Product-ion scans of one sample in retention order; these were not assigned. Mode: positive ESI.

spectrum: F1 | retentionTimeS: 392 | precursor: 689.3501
MZ	Height
82.0133	2
206.0775	2
220.0806	2
233.1574	2
243.1075	2
259.0998	2
269.2100	2
304.1049	2
351.1850	2
361.2362	2
395.1360	2
437.1854	2
447.2349	2
454.9452	2
465.2086	26
466.2137	8
486.2336	2
510.2932	2
610.1866	2
621.2504	2
668.4208	2
689.3506	100

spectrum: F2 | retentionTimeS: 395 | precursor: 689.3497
MZ	Height
133.0977	4
151.1036	4
163.0335	4
185.0152	3
303.1551	3
332.1731	5
332.2252	5
333.2101	5
337.1391	72
338.1502	14
349.2334	4
359.6655	6
367.1426	5
377.1373	14
378.1346	9
382.6992	4
465.2193	8
466.2064	6
506.1853	4
539.2331	4
687.3749	3
689.3488	100

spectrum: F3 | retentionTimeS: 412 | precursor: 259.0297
MZ	Height
177.0094	2
189.0058	5
199.0240	1
201.0027	3
202.9802	1
203.0175	1
204.9971	6
213.0000	4
214.9790	1
215.0135	2
216.9957	6
217.0317	2
226.0034	2
227.0128	7
228.0184	2
228.9901	19
229.0280	2
229.9949	3
241.0276	1
243.0000	3
244.0116	4
259.0304	100

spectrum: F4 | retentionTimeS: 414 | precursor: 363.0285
MZ	Height
81.0256	10
143.0137	8
146.1927	5
161.0475	5
200.9959	5
202.9765	5
226.8279	5
228.9529	9
228.9727	8
246.9596	10
258.9792	5
260.0536	6
265.9344	5
268.9881	6
276.9966	8
277.0215	5
329.9738	6
340.9447	5
343.9779	6
353.0003	25
361.0464	10
363.0263	100

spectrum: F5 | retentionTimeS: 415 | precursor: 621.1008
MZ	Height
93.0213	2
104.0154	1
130.9345	1
146.9715	1
158.9158	2
208.9403	1
222.9805	1
276.9984	3
283.0148	1
324.9576	1
337.0312	1
351.0229	1
365.0089	2
390.9756	3
575.9511	1
618.0572	1
618.8646	1
618.9233	2
618.9674	1
619.0098	1
619.0670	4
621.0995	100

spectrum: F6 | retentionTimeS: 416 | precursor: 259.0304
MZ	Height
121.0700	2
173.0167	1
189.0065	4
199.0238	2
201.0010	3
202.0330	1
202.9817	2
204.9953	4
212.9995	2
215.0171	2
216.9950	8
217.0322	2
217.9967	2
226.0063	2
227.0117	7
228.0156	1
228.9909	22
229.9923	4
231.0058	1
243.0029	2
244.0090	4
259.0300	100

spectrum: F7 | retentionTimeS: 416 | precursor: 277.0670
MZ	Height
79.0318	7
81.0484	4
93.0462	9
95.0610	3
107.0587	7
109.0746	4
112.9621	6
121.0692	3
130.9675	28
131.9744	3
134.0693	3
146.9949	5
148.9740	12
155.9959	13
158.9585	3
166.9817	5
176.9621	6
202.9706	8
216.9859	3
218.9617	5
220.9751	5
277.0667	100

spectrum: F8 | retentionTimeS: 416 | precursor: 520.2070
MZ	Height
87.0778	3
104.0794	16
124.9680	5
147.0811	4
184.0262	89
185.0290	6
244.1511	6
259.0309	9
263.1570	4
265.0166	12
275.0986	4
277.0690	3
281.0059	7
289.0877	4
355.1852	3
391.0755	6
406.0728	8
443.1403	4
502.2106	13
503.2090	4
518.1166	4
520.2066	100

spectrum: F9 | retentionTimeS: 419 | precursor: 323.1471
MZ	Height
116.0622	3
135.1162	3
169.0663	3
173.1395	3
193.1211	3
199.0371	3
213.0525	4
215.0763	3
227.1832	3
233.0612	3
239.0728	6
244.9236	3
259.0947	4
279.1289	4
281.0788	33
282.0813	9
285.1066	3
297.1057	3
299.0873	7
321.1236	3
321.2271	5
323.1479	100

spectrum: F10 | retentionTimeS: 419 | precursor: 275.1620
MZ	Height
81.0353	9
89.0772	10
99.9848	10
119.0832	9
123.0836	9
129.0747	12
133.1035	10
139.0045	14
149.0938	14
149.1489	11
173.1304	10
182.0718	8
217.0376	9
225.0353	9
229.0886	11
245.1098	8
256.2224	12
256.2453	13
269.0251	8
273.0821	12
273.1095	18
275.1639	100

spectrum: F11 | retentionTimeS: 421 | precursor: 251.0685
MZ	Height
84.0885	8
95.0135	9
98.9756	10
107.0521	13
109.1000	9
117.0682	9
124.1245	13
137.0585	18
148.1192	9
165.0942	8
175.0357	9
195.1318	11
229.0883	12
230.0920	8
234.1478	8
249.1833	11
251.0701	100

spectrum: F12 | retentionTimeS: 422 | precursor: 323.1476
MZ	Height
99.1155	2
137.1023	3
146.1085	3
187.1331	2
203.0367	5
205.1972	3
213.0532	11
229.0884	3
236.0831	2
239.0717	5
271.0976	3
275.2045	3
277.1860	3
281.0757	17
282.0873	6
283.0973	3
297.1129	5
300.0989	4
300.1258	4
305.1419	3
321.1588	8
323.1473	100

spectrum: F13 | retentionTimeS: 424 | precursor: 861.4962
MZ	Height
133.0989	1
147.1171	2
198.9610	2
229.0974	1
243.0857	2
311.2536	2
333.2072	2
439.2344	1
465.2101	4
527.2375	2
535.2804	2
549.2611	3
551.2847	19
552.2886	6
553.3056	2
687.3665	2
773.4366	2
775.4213	5
776.4336	2
858.4648	2
859.4807	44
861.4958	100

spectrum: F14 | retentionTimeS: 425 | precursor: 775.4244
MZ	Height
93.0721	1
133.1013	1
207.1389	1
219.1430	1
282.1827	1
299.1153	1
331.2135	1
333.2004	3
359.2273	1
396.6837	1
438.2296	2
438.7246	1
465.2090	12
466.2129	3
467.2151	1
551.2839	10
552.2783	2
555.3692	1
564.1779	1
772.3969	2
773.4148	5
775.4263	100

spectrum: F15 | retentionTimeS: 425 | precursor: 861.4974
MZ	Height
293.1388	2
333.2046	2
359.2202	2
367.2440	3
385.1877	2
453.2181	2
465.2086	3
470.2619	2
487.1427	2
535.2791	2
547.2491	2
549.2827	2
551.2886	15
583.1498	2
604.2745	2
698.6733	2
700.3759	2
776.4246	2
785.4461	3
857.4515	2
859.4847	32
861.4998	100

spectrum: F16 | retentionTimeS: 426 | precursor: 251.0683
MZ	Height
97.9904	11
133.0657	13
148.0265	8
176.9351	5
178.0396	6
183.0794	9
193.0775	5
193.1191	5
195.0658	8
209.0338	7
230.8767	3
231.2516	5
231.8534	5
249.1802	8
251.0686	100

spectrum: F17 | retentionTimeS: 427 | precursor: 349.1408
MZ	Height
83.0859	5
109.1048	5
171.9799	4
175.0279	5
177.1119	7
181.1307	6
195.1191	11
197.1302	7
199.1450	4
201.1718	6
211.0315	4
249.0515	5
253.0231	9
265.1765	5
279.0780	4
287.1167	6
307.1676	7
325.0972	4
333.1948	4
335.2992	7
347.2169	9
349.1436	100

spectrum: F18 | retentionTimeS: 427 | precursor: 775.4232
MZ	Height
81.0324	6
293.0994	7
331.1663	9
349.1726	13
407.1784	10
448.1862	8
451.1519	8
465.2073	27
466.2130	9
474.1962	7
529.1838	7
535.2871	11
547.2498	11
551.2773	6
598.2047	7
607.2537	8
607.3287	7
754.4109	7
771.3914	45
772.3944	55
773.4067	30
775.4249	100

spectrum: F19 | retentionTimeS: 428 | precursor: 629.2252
MZ	Height
305.2090	30
425.1627	10
426.1577	9
439.1364	16
441.1938	16
442.1922	11
443.1922	11
453.1572	10
467.1681	16
468.1748	22
469.1811	25
481.1529	20
496.1728	10
541.2089	52
542.2125	19
543.2092	26
569.2040	96
570.2047	44
571.2026	20
597.2024	19
627.3386	10
629.2263	100

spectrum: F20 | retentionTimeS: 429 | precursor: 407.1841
MZ	Height
118.9209	2
119.0840	3
167.1084	2
179.0654	3
185.1338	4
197.1326	3
207.1173	2
221.1355	3
225.1641	2
229.0849	3
231.0330	2
245.1942	2
273.0270	2
316.2050	2
323.1033	3
329.0354	2
329.1167	2
349.1587	2
375.0691	2
405.1211	4
405.2564	5
407.1837	100

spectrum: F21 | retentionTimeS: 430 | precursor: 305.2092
MZ	Height
95.0843	12
133.1057	15
147.1308	16
159.1176	14
160.0300	15
163.0747	14
184.9706	18
201.1623	16
203.1831	11
213.0969	12
245.1173	31
247.0358	16
247.1772	12
250.9373	11
259.0592	14
280.8566	17
281.0749	15
288.0768	18
290.0784	17
291.1069	17
303.1938	18
305.2116	100

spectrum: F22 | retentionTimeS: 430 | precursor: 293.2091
MZ	Height
106.0710	5
143.0870	8
155.0846	8
159.9643	8
161.1028	6
198.1295	6
203.1068	6
229.0948	8
229.1636	8
233.0863	6
239.8351	7
244.0384	8
251.0157	6
251.0687	91
252.0708	25
269.0837	40
275.0750	8
277.1768	8
285.0459	7
289.0881	8
291.2015	14
293.2103	100

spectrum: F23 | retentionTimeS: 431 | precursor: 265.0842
MZ	Height
97.0216	9
111.1130	8
121.1007	11
122.1055	9
135.1177	8
139.0614	7
149.0148	11
177.0566	20
179.1085	7
185.0107	8
188.0790	6
192.0404	7
195.0357	7
204.1748	8
205.1945	45
218.0727	19
221.1428	11
233.0441	8
245.1144	8
246.1233	10
257.0620	10
265.0836	100

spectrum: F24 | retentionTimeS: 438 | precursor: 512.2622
MZ	Height
91.0362	15
97.0289	13
243.0925	14
251.0666	22
265.0822	16
269.0975	22
281.0802	100
282.0789	17
283.2229	19
287.1164	16
299.0897	14
300.0942	13
333.1734	18
349.1689	25
351.1833	13
367.1743	38
454.2201	49
454.7243	17
503.2513	46
503.7608	29
504.2664	23
512.2654	24

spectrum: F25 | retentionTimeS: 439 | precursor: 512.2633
MZ	Height
127.0381	16
237.1129	15
249.0871	18
251.0697	88
265.0819	28
269.1133	34
281.0817	100
282.0808	32
299.0879	30
331.1617	22
349.1693	41
365.1544	15
365.6503	22
367.1817	45
368.1862	16
454.2208	50
454.7218	31
462.2200	21
503.2601	76
503.7610	80
504.2663	16
512.2582	73

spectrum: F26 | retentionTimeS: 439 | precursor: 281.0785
MZ	Height
83.0489	9
85.0300	10
96.0880	9
109.0967	3
111.0755	10
111.1157	9
112.9906	8
119.0828	5
124.1195	6
131.0853	8
139.0731	10
183.0801	7
217.1563	4
229.0483	10
229.0796	8
232.9106	11
235.0188	5
245.2207	8
247.2030	10
262.1305	7
262.2230	7
281.0803	100

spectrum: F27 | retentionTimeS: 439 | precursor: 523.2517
MZ	Height
167.1248	6
184.0722	49
185.0763	6
210.0820	9
225.0753	5
229.0891	7
251.0688	5
265.0843	28
266.0850	11
277.0596	6
279.1553	11
281.0789	10
285.1055	5
296.2228	5
297.1667	5
299.0988	5
339.2864	5
371.2218	5
423.7150	5
503.3475	6
520.2422	5
523.2505	100

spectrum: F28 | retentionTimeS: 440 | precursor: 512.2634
MZ	Height
119.0862	22
165.0261	27
171.0008	28
237.0878	22
251.0679	65
255.0914	48
269.1002	33
277.1855	28
281.0185	23
281.0774	97
299.0887	25
325.1267	44
331.1624	45
349.1641	100
365.1618	22
367.1794	46
454.2231	100
491.3104	23
494.7519	28
503.2612	78
503.7640	66
512.2617	45

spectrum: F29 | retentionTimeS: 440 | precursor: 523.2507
MZ	Height
141.9879	3
184.0742	68
222.0848	3
229.0846	6
245.1098	7
247.0967	3
251.0680	8
265.0852	13
267.0922	7
269.0759	4
273.1038	4
279.1664	4
280.1255	3
281.0743	9
374.1202	3
385.7018	3
420.1370	3
504.3549	4
520.3179	4
521.3098	5
521.3538	5
523.2513	100

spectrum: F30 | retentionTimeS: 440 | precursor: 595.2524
MZ	Height
158.0666	8
235.1389	8
289.0883	11
312.1572	8
318.1808	9
349.1389	16
369.1177	8
385.1199	10
388.1532	10
420.7005	7
440.0960	9
441.1132	24
463.6869	11
477.2800	8
550.7054	7
577.2375	14
587.1731	8
592.4230	9
593.2275	22
593.2802	10
593.4178	9
595.2510	100

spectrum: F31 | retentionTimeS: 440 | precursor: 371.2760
MZ	Height
79.0537	2
84.9625	3
109.1016	4
125.0553	2
137.0960	4
139.0711	5
143.0246	3
183.0832	4
192.1166	3
221.0857	3
245.1188	3
251.1762	3
267.0339	3
270.0128	2
283.1926	2
294.1511	2
303.2420	2
344.1208	4
351.2541	2
365.0974	4
369.1711	3
371.2754	100

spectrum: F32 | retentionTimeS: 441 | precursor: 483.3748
MZ	Height
81.0906	2
95.1089	3
105.0967	2
121.1290	2
135.1506	2
149.0368	26
150.0443	2
161.1737	2
167.0531	2
184.1599	2
229.1479	3
231.1197	1
251.1297	2
252.1388	2
259.1615	3
313.3538	1
335.3463	13
336.3438	4
339.3885	1
357.3305	3
481.4452	2
483.3750	100

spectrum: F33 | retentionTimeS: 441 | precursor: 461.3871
MZ	Height
79.0746	3
81.0916	5
91.0769	2
93.0939	3
95.1108	7
99.0109	3
107.1134	3
109.1286	3
121.1328	4
123.1488	2
127.0496	4
133.1358	2
135.1515	2
149.1711	3
155.0515	3
183.0892	9
201.1063	7
261.2936	4
335.3462	100
336.3498	24
337.3528	4
459.4506	12

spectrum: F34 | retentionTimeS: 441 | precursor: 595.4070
MZ	Height
107.1121	13
165.1018	11
195.1896	9
229.1477	21
257.0726	13
259.1648	10
317.2608	11
328.1783	10
335.3456	9
349.2299	11
365.7941	10
440.2212	18
471.3023	13
500.3543	10
566.8752	21
575.5053	10
577.3959	11
579.4041	11
592.5563	20
593.3834	13
593.4543	11
595.4061	100

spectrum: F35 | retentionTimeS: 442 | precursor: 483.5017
MZ	Height
81.1126	2
107.1417	2
121.1628	1
131.1555	1
137.0019	1
149.0762	27
150.0783	1
167.0947	1
171.2104	1
207.2101	1
227.1904	1
241.2425	1
251.2035	1
252.2040	1
259.2355	2
329.2026	1
354.9211	1
357.4286	2
358.4327	1
376.8996	1
459.6571	1
483.5014	100

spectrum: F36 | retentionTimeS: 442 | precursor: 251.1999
MZ	Height
81.1120	23
93.1189	41
94.1245	9
102.1055	10
105.1275	12
118.9840	27
137.0021	100
152.1432	12
155.0222	47
159.1092	10
165.0479	20
183.0679	57
190.1427	10
200.9995	9
201.0875	72
211.0824	9
212.2079	11
219.1107	51
229.0970	28
238.2157	10
247.1250	16
251.1982	61

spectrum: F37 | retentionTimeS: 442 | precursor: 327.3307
MZ	Height
95.0988	4
119.1485	5
121.1650	5
154.1571	3
155.1651	5
159.1984	3
183.1752	7
185.1564	4
201.1612	3
203.1373	4
211.1877	3
217.1640	3
239.1977	17
240.1963	5
253.2184	4
255.1974	9
259.2317	8
271.2385	25
272.2381	5
285.2590	11
297.2672	17
327.3315	100

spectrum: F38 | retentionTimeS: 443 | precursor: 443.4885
MZ	Height
97.1154	13
113.1210	7
127.0794	12
155.0916	53
157.1660	7
183.1373	100
189.1420	7
212.2027	7
229.2059	8
245.1962	7
252.1958	8
273.0030	8
315.3487	12
316.3264	8
317.2026	7
332.8398	8
336.3195	8
373.8877	10
374.9014	7
381.4179	7
385.3803	11
441.5010	8

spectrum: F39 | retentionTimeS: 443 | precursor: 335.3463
MZ	Height
79.0751	4
81.0914	10
83.1048	3
91.0776	2
93.0937	5
95.1117	7
96.1122	1
107.1128	4
109.1302	6
121.1317	3
123.1497	2
131.1207	2
135.1503	2
137.1682	2
147.1539	3
149.1724	2
163.1563	1
163.1886	2
261.2903	2
267.1282	2
332.6969	2
335.3463	100

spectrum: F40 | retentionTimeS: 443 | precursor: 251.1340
MZ	Height
79.0734	16
81.0894	33
95.1086	16
118.9522	26
121.1345	41
136.9673	78
145.1398	14
147.1536	16
154.9844	19
165.0070	53
172.9984	22
183.0206	35
201.0365	40
209.1346	13
217.1250	13
219.0522	48
227.0157	12
229.0385	23
236.1580	13
237.0673	13
247.0562	14
251.1349	100

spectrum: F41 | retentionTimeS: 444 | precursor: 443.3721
MZ	Height
99.0098	34
109.0961	9
151.1529	8
155.0500	40
171.0424	8
183.0896	100
184.0942	11
188.1894	9
210.1716	9
233.2551	11
260.1696	9
261.2951	9
293.2764	9
315.2633	14
385.2306	10
387.6578	9
415.3507	9
418.6825	9
427.4145	19
441.2236	13
441.3223	11
441.3929	15

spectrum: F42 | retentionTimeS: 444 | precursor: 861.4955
MZ	Height
133.0999	1
275.1976	1
333.2032	2
334.2070	1
335.2541	1
341.1593	1
349.1724	1
349.2419	1
389.2300	1
439.1911	1
535.2753	1
551.2809	18
552.2878	2
553.2951	1
567.2728	1
626.4665	1
848.5576	1
857.4695	6
858.4650	6
858.5518	1
859.4799	14
861.4962	100

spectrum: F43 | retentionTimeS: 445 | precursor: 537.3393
MZ	Height
123.0408	2
135.0812	2
175.1501	2
191.1042	2
229.1484	2
259.0938	2
264.2422	2
281.0789	10
281.1727	5
287.1446	3
291.1921	2
292.1929	2
299.0964	2
309.1720	2
371.0769	3
386.1134	2
401.1197	4
443.1448	2
507.1758	2
534.3572	3
535.3520	2
537.3391	100

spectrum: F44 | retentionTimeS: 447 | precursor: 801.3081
MZ	Height
131.0868	11
133.1035	7
135.1199	7
173.0470	9
335.2556	17
337.1406	9
350.2416	7
413.0894	8
419.1344	12
420.1393	7
441.1203	47
442.1301	7
444.2083	8
459.1236	8
459.2336	10
463.2977	8
499.2265	8
567.3007	9
639.4305	11
640.4384	8
648.1912	10
801.3033	100

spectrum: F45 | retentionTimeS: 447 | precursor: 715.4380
MZ	Height
107.0834	6
117.0682	6
245.1377	5
274.0860	7
315.1859	5
333.2070	10
334.2065	5
335.2565	7
349.1944	8
361.2407	7
373.0855	5
387.2205	5
389.2288	15
405.1355	6
405.2275	4
407.2357	6
437.2158	8
550.3027	5
552.1015	5
712.3297	5
713.4195	40
715.4372	100

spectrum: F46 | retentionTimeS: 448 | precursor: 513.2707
MZ	Height
102.0925	7
109.0670	8
133.0846	7
158.9972	7
191.0429	10
251.0929	11
255.2296	18
260.0967	7
269.0984	8
282.0802	14
283.0324	7
286.0874	11
325.1647	8
349.1696	13
365.1656	13
367.1838	27
368.1817	8
384.1245	7
394.1182	7
395.1919	8
511.2580	29
513.2684	100

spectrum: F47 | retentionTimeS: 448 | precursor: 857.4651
MZ	Height
81.0679	5
119.0824	4
177.1240	7
229.1479	5
243.0840	9
247.1305	5
269.1746	6
315.1024	4
331.1847	5
335.2532	8
347.1549	5
389.2296	6
453.1945	4
529.3910	6
549.2659	20
550.2743	8
551.2813	29
552.2888	6
763.4144	6
853.4742	4
855.4839	5
857.4655	100

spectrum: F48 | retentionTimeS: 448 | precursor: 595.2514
MZ	Height
172.9877	8
180.9756	8
197.0609	8
287.0525	12
288.0505	11
294.1490	14
295.1347	8
311.1673	8
334.9659	8
337.1387	9
349.1441	15
349.9596	8
350.1393	12
367.1852	11
369.0484	8
411.0937	12
412.1847	8
454.1718	9
592.4076	13
593.2100	11
593.4266	9
595.2552	100

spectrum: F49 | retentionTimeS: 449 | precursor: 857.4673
MZ	Height
119.0837	4
123.0802	4
127.0368	7
133.1034	7
136.1200	4
169.0979	4
243.0857	5
269.1851	6
271.0665	5
331.1891	4
335.2594	7
349.2397	4
431.2336	4
463.2983	4
530.3799	4
543.3608	5
549.2701	9
550.2751	4
551.2821	28
552.2881	6
699.4460	3
857.4656	100

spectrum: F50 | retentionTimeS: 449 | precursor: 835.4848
MZ	Height
113.0618	14
135.0789	14
175.1087	11
227.1308	11
251.0992	11
269.1712	22
273.1872	23
274.1984	14
275.2005	16
291.1963	100
292.1994	13
311.1269	11
335.2509	20
365.2310	29
366.2448	12
543.3583	13
638.4140	16
655.4227	48
656.4296	17
657.4377	20
831.5457	28
833.4535	15

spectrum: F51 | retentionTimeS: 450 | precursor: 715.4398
MZ	Height
97.1020	5
123.1136	5
247.0924	4
254.1382	5
259.2068	5
314.7657	4
315.1985	5
333.2044	4
335.2544	4
349.2001	9
361.0527	4
363.2002	4
373.0943	4
388.2209	5
403.1405	10
405.2246	6
407.2422	4
408.1934	4
455.1568	15
629.3534	7
713.4235	42
715.4354	100

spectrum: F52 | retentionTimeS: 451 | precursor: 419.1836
MZ	Height
123.0807	6
136.0860	4
149.0958	4
175.0421	4
181.0524	3
197.1602	4
242.0948	3
249.1127	3
253.0712	3
269.1066	4
276.0560	4
278.0901	4
287.1147	3
290.1721	4
321.1435	3
336.1938	4
361.0920	3
386.0922	4
386.7091	4
389.0888	7
401.1260	3
419.1850	100

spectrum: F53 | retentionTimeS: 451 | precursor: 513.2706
MZ	Height
199.1416	26
245.1482	24
247.0882	54
251.0685	28
251.9512	26
269.1057	47
281.0814	34
282.0784	62
312.2846	28
317.1622	26
329.1476	24
347.1578	33
364.1453	42
367.1810	43
374.1566	29
383.1876	39
502.2511	56
502.7576	40
503.2590	28
511.2593	63
511.3102	50
513.2691	100

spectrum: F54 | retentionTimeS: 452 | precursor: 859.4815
MZ	Height
117.0703	2
133.1011	3
171.1124	2
183.1182	3
243.0858	6
249.1456	3
284.0709	3
368.2019	2
454.2148	3
535.2936	4
547.2501	7
549.2714	8
550.2736	3
551.2838	17
552.2777	4
552.3071	4
565.2611	6
695.4149	3
697.4279	3
855.4792	3
857.4675	100
859.4803	88

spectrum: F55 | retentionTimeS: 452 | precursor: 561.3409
MZ	Height
81.0722	8
99.0867	7
107.0844	7
123.0418	8
133.1021	7
153.1361	7
173.0768	7
235.2056	9
236.2207	7
251.0925	8
260.1062	8
307.1559	7
331.1833	8
331.2278	15
334.2162	8
389.2255	11
412.1033	9
443.2381	7
462.0406	7
490.2275	9
505.2246	11
561.3438	100

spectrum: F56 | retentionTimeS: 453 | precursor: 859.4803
MZ	Height
133.1027	3
243.0819	3
313.2758	3
333.2057	5
437.2214	2
453.2101	3
465.2121	3
533.2863	3
535.2769	2
547.2510	8
548.2612	4
549.2646	11
551.2844	23
552.2834	5
557.2460	3
617.8412	2
763.4123	3
790.4006	2
855.4579	5
856.4478	3
857.4672	100
859.4788	98

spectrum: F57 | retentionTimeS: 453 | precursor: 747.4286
MZ	Height
127.0438	4
157.0984	3
241.0694	2
243.0820	3
269.1782	6
337.0978	2
349.1727	3
423.2561	5
435.2202	2
448.1906	2
453.2053	10
454.2189	4
456.0731	2
513.7821	3
514.2651	2
525.2186	2
535.2888	9
548.2238	2
717.1962	3
745.4193	3
745.4766	3
747.4301	100

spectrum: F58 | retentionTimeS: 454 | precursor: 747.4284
MZ	Height
119.0838	5
171.1185	7
247.0873	6
259.2051	7
269.1050	8
295.2351	5
321.0435	8
361.2379	24
407.1846	7
423.2482	8
427.1125	6
453.2033	8
509.3383	5
514.2733	6
516.3246	6
525.2187	6
621.1271	8
720.2188	6
740.7858	5
745.3522	7
745.4388	11
747.4307	100

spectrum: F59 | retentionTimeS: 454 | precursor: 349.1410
MZ	Height
123.0535	6
132.0383	4
153.9908	6
158.9986	5
165.0670	4
165.0845	4
169.1255	5
170.9786	4
171.0236	4
183.0796	5
193.0806	4
215.0292	14
219.1148	6
273.0715	5
274.0600	4
274.1493	5
285.0636	5
290.1425	6
307.0013	6
315.1426	4
347.2126	5
349.1450	100

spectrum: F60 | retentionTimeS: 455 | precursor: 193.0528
MZ	Height
80.0577	3
106.0302	5
133.0296	27
135.0405	4
137.0594	3
137.0698	4
141.9982	5
149.0098	1
150.0284	10
161.0366	14
165.0497	4
166.0930	3
170.0414	14
177.0205	4
178.0303	17
179.0343	3
185.0591	5
193.0504	100

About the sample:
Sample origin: Citrus sinensis
MS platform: maXis 4G
Preparation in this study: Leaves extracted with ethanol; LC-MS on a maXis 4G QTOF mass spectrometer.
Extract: ethanol
Method: maXis 4G LC-MS
Material: leaf
Dataset: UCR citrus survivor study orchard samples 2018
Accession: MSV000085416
